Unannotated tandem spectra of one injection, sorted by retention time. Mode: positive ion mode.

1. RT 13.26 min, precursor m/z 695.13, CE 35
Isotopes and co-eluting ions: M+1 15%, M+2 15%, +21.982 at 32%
m/z	Relative intensity
348.064	999

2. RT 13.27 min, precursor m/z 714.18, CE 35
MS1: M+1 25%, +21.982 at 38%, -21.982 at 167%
m/z	Relative intensity
696.223	109
663.241	43
616.030	43
579.116	52
563.138	38
370.159	34
368.890	62
367.138	999
350.829	31

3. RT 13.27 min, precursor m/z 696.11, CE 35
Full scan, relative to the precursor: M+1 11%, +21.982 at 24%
m/z	Relative intensity
677.971	92
349.180	244
348.055	999

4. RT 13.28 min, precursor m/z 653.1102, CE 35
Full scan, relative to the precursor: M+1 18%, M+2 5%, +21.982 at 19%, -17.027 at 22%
m/z	Relative intensity
635.142	245
555.284	999
542.108	462
518.016	32
444.200	43
420.135	93
330.064	50
323.979	205
306.134	109

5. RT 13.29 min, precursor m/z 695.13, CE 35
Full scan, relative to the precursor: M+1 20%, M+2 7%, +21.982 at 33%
m/z	Relative intensity
676.850	81
371.277	35
348.167	999
347.251	40

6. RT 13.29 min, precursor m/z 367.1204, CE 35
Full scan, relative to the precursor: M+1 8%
m/z	Relative intensity
349.074	47
205.042	999

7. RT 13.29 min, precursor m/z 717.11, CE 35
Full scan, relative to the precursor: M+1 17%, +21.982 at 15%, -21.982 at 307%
m/z	Relative intensity
698.974	154
698.045	82
392.046	35
370.134	999
369.271	108
352.122	56
351.023	75
234.970	43

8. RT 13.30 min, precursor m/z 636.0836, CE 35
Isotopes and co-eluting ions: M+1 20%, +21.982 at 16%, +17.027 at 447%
m/z	Relative intensity
618.244	646
617.016	47
581.138	51
539.480	45
523.349	113
521.339	325
518.973	166
506.148	135
501.148	654
483.032	999
465.232	141
453.006	94
449.384	96
392.202	137
386.959	387
374.097	78
333.310	47
330.327	90
326.349	126
307.074	233
289.231	243
194.929	45

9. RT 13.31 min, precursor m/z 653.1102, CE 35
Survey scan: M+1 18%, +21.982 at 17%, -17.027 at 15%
m/z	Relative intensity
635.160	290
555.143	999
542.171	583
517.966	30
500.063	59
444.142	52
420.210	89
330.128	62
323.991	238
306.039	149

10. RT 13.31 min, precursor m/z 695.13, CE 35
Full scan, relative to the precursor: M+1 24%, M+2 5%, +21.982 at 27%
m/z	Relative intensity
676.939	36
675.908	93
371.180	122
370.103	260
348.105	999
347.094	208

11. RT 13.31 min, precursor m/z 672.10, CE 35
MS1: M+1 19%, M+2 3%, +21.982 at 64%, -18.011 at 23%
m/z	Relative intensity
663.470	52
654.488	36
653.875	65
653.154	75
629.524	49
573.970	41
569.244	31
503.048	58
348.162	999
346.974	163

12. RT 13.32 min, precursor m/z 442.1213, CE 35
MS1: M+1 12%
m/z	Relative intensity
423.952	165
354.352	31
324.904	999
213.016	139

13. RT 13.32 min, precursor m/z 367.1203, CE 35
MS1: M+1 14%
m/z	Relative intensity
349.174	47
321.115	31
205.078	999

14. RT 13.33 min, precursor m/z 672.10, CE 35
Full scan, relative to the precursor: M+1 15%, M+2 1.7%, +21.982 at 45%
m/z	Relative intensity
654.116	113
652.913	109
578.008	32
348.133	999
346.964	188

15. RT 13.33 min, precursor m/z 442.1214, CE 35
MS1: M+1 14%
m/z	Relative intensity
432.489	55
423.789	98
354.240	149
324.923	999
227.033	39
213.036	156

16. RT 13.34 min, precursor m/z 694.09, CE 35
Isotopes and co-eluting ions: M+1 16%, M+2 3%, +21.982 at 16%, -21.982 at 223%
m/z	Relative intensity
675.957	381
675.221	212
558.229	35
543.222	73
542.357	56
531.463	36
370.127	999
369.180	210
352.151	143
351.068	150
348.147	77
347.078	743
346.124	58
329.095	88
249.055	35
235.075	40

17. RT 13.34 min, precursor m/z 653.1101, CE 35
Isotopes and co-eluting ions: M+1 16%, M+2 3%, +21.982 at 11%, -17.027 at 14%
m/z	Relative intensity
636.158	290
635.151	225
556.291	910
555.242	999
543.171	333
542.157	581
524.179	33
519.063	42
518.086	34
501.212	55
500.080	37
492.288	89
445.224	31
444.255	46
421.145	76
420.205	97
348.180	48
330.094	205
325.000	103
323.942	290
307.020	63
306.069	133

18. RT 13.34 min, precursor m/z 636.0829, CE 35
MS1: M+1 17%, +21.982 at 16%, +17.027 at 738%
m/z	Relative intensity
627.326	54
619.511	50
618.206	293
617.445	160
599.913	137
592.437	43
527.077	44
518.342	49
506.260	46
501.116	931
489.166	57
483.199	999
473.459	147
464.959	188
408.985	54
403.065	51
392.144	45
387.279	64
330.227	149
312.241	68
307.093	435
289.135	195

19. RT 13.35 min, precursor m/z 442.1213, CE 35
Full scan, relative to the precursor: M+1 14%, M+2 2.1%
m/z	Relative intensity
424.065	162
423.230	53
378.011	31
354.885	41
354.059	143
324.933	999
227.167	36
213.044	175

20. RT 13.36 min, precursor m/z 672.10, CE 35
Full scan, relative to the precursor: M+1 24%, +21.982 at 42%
m/z	Relative intensity
663.198	106
654.059	204
653.067	319
577.524	40
365.052	37
348.185	999
347.072	614
337.021	31
329.124	115

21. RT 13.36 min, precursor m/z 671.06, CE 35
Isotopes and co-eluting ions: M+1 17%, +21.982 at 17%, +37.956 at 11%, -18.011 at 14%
m/z	Relative intensity
652.906	311
652.261	114
347.057	999
329.056	82
249.189	86

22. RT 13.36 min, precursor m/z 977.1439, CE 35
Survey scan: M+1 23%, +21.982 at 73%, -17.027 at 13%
m/z	Relative intensity
951.227	104
799.957	82
653.148	999
630.767	82
555.302	31
402.699	76
346.969	63

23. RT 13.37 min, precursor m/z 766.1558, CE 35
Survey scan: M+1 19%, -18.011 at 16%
m/z	Relative intensity
748.748	569
748.057	546
746.842	80
684.501	411
664.406	116
650.286	643
648.788	404
645.458	264
620.238	731
604.262	376
603.051	534
600.945	550
597.233	162
592.426	391
575.571	57
491.370	115
457.192	131
452.241	303
441.714	999
435.321	219
429.362	61
403.224	117

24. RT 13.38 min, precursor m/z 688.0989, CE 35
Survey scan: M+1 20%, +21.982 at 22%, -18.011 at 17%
m/z	Relative intensity
671.295	120
669.708	260
364.018	999
363.389	167

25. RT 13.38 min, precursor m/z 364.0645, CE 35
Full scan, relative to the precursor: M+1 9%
m/z	Relative intensity
151.954	999
135.016	32

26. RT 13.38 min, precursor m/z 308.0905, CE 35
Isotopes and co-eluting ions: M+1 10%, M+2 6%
m/z	Relative intensity
290.142	67
233.117	193
178.958	999
161.947	215

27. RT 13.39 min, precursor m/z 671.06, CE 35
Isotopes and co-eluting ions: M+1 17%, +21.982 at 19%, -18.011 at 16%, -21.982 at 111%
m/z	Relative intensity
652.874	377
652.179	106
621.380	44
573.097	38
572.092	100
563.074	33
519.116	140
518.341	111
508.529	44
501.160	59
500.423	49
421.308	36
365.025	37
364.079	214
347.975	47
347.048	999
329.174	98
325.969	41
325.014	61
324.036	102
308.221	112
248.997	63

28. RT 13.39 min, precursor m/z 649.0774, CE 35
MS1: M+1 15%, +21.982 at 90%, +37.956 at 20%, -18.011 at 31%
m/z	Relative intensity
640.084	42
630.771	999
613.107	34
567.461	40
540.544	62
518.537	36
514.114	53
486.707	105
324.977	305
307.189	34
227.038	102
212.971	60

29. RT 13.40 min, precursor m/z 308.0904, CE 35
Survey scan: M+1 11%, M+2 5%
m/z	Relative intensity
291.027	33
290.039	85
233.102	187
178.973	999
162.043	202

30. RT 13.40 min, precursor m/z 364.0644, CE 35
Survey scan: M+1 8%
m/z	Relative intensity
151.956	999
135.031	43

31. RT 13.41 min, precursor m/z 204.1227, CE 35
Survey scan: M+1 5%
m/z	Relative intensity
144.948	999
144.125	84
84.863	444
59.950	35

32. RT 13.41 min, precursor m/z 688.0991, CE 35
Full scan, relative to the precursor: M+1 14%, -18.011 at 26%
m/z	Relative intensity
679.736	46
678.975	75
671.122	647
670.246	202
669.341	237
658.486	114
655.995	201
652.694	40
650.699	44
646.020	39
638.888	64
627.677	62
624.810	43
572.896	69
556.055	33
526.061	42
525.449	138
524.282	44
443.434	62
364.022	999
340.945	57
324.094	34

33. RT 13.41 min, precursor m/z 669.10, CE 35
m/z	Relative intensity
659.902	37
657.954	69
652.221	46
651.128	530
650.434	78
649.627	46
633.144	40
587.797	39
571.087	999
554.641	101
553.299	50
547.243	35
539.982	37
518.040	679
499.982	344
481.975	37
420.184	447
404.109	104
402.174	58
346.277	50
324.036	688
306.129	101

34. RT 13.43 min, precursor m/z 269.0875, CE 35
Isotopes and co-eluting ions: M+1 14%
m/z	Relative intensity
251.159	545
223.197	83
156.063	35
136.975	999
136.128	67
109.976	40

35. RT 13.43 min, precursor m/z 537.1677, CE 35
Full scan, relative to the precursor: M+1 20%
m/z	Relative intensity
519.429	47
405.141	46
268.959	999

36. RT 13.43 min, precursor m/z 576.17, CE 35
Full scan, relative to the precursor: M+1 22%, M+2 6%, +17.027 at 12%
m/z	Relative intensity
567.608	95
566.755	115
564.635	45
557.958	38
557.209	65
541.589	47
538.049	36
532.664	50
529.061	51
527.680	35
525.772	41
460.334	50
308.192	999
233.093	48
178.915	41

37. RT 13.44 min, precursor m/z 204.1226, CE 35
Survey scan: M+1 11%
m/z	Relative intensity
144.951	999
144.176	108
84.893	474

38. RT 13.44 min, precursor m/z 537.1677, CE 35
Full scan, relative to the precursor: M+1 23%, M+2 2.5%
m/z	Relative intensity
404.915	43
400.899	44
268.971	999

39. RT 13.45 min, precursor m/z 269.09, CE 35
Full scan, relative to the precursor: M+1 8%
m/z	Relative intensity
251.153	480
223.204	76
136.937	999

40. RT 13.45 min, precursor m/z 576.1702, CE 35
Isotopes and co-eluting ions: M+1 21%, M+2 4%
m/z	Relative intensity
566.732	81
558.450	59
557.457	38
526.155	39
308.143	999
306.988	46
244.940	36
179.094	62

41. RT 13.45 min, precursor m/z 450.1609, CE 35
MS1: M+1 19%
m/z	Relative intensity
444.055	46
443.304	61
442.283	176
441.175	93
440.048	41
439.139	43
437.823	50
433.096	113
432.351	37
431.186	80
430.109	78
426.514	116
425.165	162
410.942	35
407.673	49
406.223	34
392.743	39
390.403	41
383.270	49
321.144	69
268.982	999
137.000	272

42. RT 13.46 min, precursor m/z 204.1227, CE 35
m/z	Relative intensity
145.011	999
144.242	102
84.861	485
60.018	45

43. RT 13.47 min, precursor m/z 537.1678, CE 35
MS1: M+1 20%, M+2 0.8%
m/z	Relative intensity
405.005	32
401.009	53
268.989	999

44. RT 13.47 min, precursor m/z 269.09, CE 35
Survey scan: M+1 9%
m/z	Relative intensity
251.118	297
136.921	999

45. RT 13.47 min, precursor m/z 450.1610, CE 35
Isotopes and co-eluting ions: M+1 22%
m/z	Relative intensity
443.067	55
441.734	51
440.697	120
439.308	36
438.162	107
432.055	92
429.752	63
428.824	37
427.446	79
425.689	35
410.885	35
393.135	33
356.940	39
330.052	37
328.255	47
303.192	95
283.720	49
268.963	999
136.922	120

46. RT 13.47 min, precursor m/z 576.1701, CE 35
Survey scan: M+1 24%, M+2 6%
m/z	Relative intensity
568.438	60
567.660	45
566.579	100
565.479	33
564.708	45
563.774	43
558.328	110
557.424	70
551.323	61
539.503	39
531.228	68
527.319	42
518.310	41
498.404	46
464.556	32
460.138	38
459.273	42
308.196	999
307.150	31
179.041	48

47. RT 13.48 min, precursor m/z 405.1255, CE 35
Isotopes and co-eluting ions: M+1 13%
m/z	Relative intensity
396.131	999
392.864	184
389.862	457
387.373	542
386.293	485
375.152	465
373.708	123
372.920	110
369.308	71
359.263	187
358.012	119
352.425	901
344.131	82
343.079	266
308.279	160
305.291	156
299.188	199
290.219	242
289.268	422
287.092	175
257.301	85
256.167	73

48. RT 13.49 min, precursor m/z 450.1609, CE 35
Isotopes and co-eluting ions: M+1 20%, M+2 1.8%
m/z	Relative intensity
442.363	217
441.716	220
440.888	116
438.946	180
437.427	147
433.362	215
432.324	111
431.408	292
429.062	134
428.296	69
425.777	311
424.852	110
403.250	73
402.302	100
400.124	228
344.069	79
339.089	91
287.189	69
285.270	199
268.916	999
233.255	65
137.013	167

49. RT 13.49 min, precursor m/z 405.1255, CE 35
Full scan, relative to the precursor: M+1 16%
m/z	Relative intensity
399.450	490
395.711	125
388.156	118
387.319	258
386.371	999
384.664	662
381.001	216
372.669	427
369.231	403
366.066	332
361.077	107
341.228	262
326.328	203
291.188	86
289.094	638
288.244	392
275.800	101
272.975	231
272.059	220
254.180	226
234.926	138
181.953	101

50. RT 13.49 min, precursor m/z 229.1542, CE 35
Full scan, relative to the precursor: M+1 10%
m/z	Relative intensity
170.028	162
142.026	999
123.966	95
69.916	76

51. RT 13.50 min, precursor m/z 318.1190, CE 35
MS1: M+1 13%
m/z	Relative intensity
181.995	999
136.959	255

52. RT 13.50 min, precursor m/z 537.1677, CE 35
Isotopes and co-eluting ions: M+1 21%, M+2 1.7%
m/z	Relative intensity
529.458	70
528.610	220
520.321	200
519.272	130
514.771	80
501.858	49
500.904	84
493.588	36
490.989	39
484.282	44
479.802	32
478.405	64
467.078	82
439.951	69
429.305	40
423.028	46
409.031	52
405.211	170
404.089	35
356.379	37
269.975	597
268.907	999

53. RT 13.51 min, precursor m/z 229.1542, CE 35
m/z	Relative intensity
169.960	214
142.042	999
124.011	60
69.921	75

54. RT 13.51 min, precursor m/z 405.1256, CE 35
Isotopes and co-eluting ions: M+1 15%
m/z	Relative intensity
399.068	868
396.132	331
393.288	301
387.196	999
386.314	666
385.694	318
366.988	222
357.945	873
344.345	208
334.143	399
315.109	202
312.225	211
311.278	300
291.327	326
290.316	202
289.110	395
276.162	386
275.246	239
243.182	467
215.081	202
146.978	291
123.850	184

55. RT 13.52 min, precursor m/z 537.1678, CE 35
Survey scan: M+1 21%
m/z	Relative intensity
531.524	32
529.547	97
528.668	92
526.100	50
522.071	117
520.412	134
519.372	44
509.445	34
506.130	40
501.356	37
500.436	63
494.561	58
492.538	33
490.442	41
423.353	39
409.219	41
405.314	56
404.399	34
401.896	66
401.196	80
269.977	430
268.967	999

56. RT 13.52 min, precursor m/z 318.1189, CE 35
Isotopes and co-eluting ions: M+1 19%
m/z	Relative intensity
289.026	38
182.056	999
136.945	222

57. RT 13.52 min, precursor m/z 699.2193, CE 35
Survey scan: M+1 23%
m/z	Relative intensity
690.087	267
684.124	255
681.388	652
680.596	633
674.578	144
659.723	464
657.163	288
653.425	198
641.986	167
636.994	187
626.635	154
623.508	216
617.270	158
608.065	149
601.298	185
583.463	252
570.542	298
569.305	347
541.535	190
430.848	999
428.260	234
346.310	155

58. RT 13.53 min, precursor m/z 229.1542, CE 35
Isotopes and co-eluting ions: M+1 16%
m/z	Relative intensity
169.913	185
142.012	999
124.008	69
113.903	33
69.949	60

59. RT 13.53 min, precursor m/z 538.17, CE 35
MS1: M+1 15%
m/z	Relative intensity
531.751	60
530.810	103
529.140	362
527.326	129
525.890	62
520.212	384
519.147	245
513.933	166
503.143	133
502.394	72
501.573	84
500.118	113
499.495	105
495.785	57
481.120	91
475.339	69
463.004	62
429.966	56
404.903	88
391.058	77
270.066	342
268.888	999

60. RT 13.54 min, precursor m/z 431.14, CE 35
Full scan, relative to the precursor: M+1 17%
m/z	Relative intensity
422.712	60
421.848	204
420.017	97
419.237	74
413.132	359
408.815	55
402.288	63
395.233	189
393.056	58
387.144	138
375.337	124
365.286	61
325.106	70
318.179	56
316.097	90
299.024	45
278.324	39
267.014	35
246.142	41
182.013	45
137.013	999
132.128	40

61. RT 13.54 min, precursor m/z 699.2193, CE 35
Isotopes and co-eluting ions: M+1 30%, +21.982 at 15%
m/z	Relative intensity
687.531	493
686.542	361
684.396	238
681.593	638
680.483	874
676.606	437
663.508	254
662.210	246
660.599	928
650.709	760
641.350	430
634.376	225
624.168	431
618.228	323
616.445	289
570.372	462
569.411	575
538.543	220
517.288	254
437.313	655
431.133	999
430.519	586

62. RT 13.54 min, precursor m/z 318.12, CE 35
m/z	Relative intensity
300.103	58
289.080	50
182.061	999
165.065	31
136.996	280

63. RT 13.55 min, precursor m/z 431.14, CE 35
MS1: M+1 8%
m/z	Relative intensity
424.494	49
423.178	106
422.255	89
413.768	88
412.969	280
407.154	74
402.775	42
399.668	106
395.185	119
392.050	63
384.833	120
382.821	90
369.254	59
326.658	84
322.813	45
298.852	80
284.280	47
269.081	53
245.240	39
242.925	47
142.983	57
137.031	999

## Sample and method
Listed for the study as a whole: food metagenome, blank sample
Mass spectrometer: LTQ-FT (Thermo Fisher Scientific)
Sample: organism: food metagenome; food: Pork hum
Study: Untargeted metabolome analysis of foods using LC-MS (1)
